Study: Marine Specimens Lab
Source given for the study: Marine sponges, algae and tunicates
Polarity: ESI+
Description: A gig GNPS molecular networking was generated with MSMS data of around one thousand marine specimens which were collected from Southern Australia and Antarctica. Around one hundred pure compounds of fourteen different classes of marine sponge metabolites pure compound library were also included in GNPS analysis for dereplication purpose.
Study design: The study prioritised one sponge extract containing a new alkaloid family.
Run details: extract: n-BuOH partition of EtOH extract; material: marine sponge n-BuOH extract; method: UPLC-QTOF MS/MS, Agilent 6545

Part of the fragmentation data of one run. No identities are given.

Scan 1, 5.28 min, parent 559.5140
559.5140 100
119.0837 6
281.2871 3
482.5517 2
515.3114 2
112.0722 2
517.1408 1

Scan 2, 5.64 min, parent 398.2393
398.2369 100
73.0320 42
93.0711 22
161.0986 19
380.3506 17
383.2155 15
314.1925 12
311.2938 11
326.1584 10
311.1844 8

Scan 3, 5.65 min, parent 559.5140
559.5073 100
57.0680 27
515.3136 20
514.3671 18
99.0786 16
473.2673 16
205.1683 13
275.1330 10
499.2537 10
241.1038 9

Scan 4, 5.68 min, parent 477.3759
102.1284 100
103.1294 13
58.0678 5
57.0320 5
235.1618 4
382.3409 4

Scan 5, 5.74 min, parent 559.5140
559.5132 100
245.0929 80
87.0406 68
515.3123 67
281.2892 65
516.3262 51
89.0588 46
531.2611 46
556.3901 34
513.2735 33

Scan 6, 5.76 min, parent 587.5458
587.5516 100
87.0411 35
282.2701 31
304.1692 27
89.0622 23
385.2364 18
67.0539 15
309.3323 13
102.1274 12
313.0219 10

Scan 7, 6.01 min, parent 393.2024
393.2042 100
89.0584 31
190.0496 28
224.0604 18
303.1841 12
308.2382 9
380.2634 7
377.2610 6
292.1717 3
92.0520 3

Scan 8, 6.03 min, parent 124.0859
57.9335 100
52.9455 28
78.0310 14
64.9664 14
51.9378 13
67.9325 11
72.9853 8
110.0676 4
68.0442 4
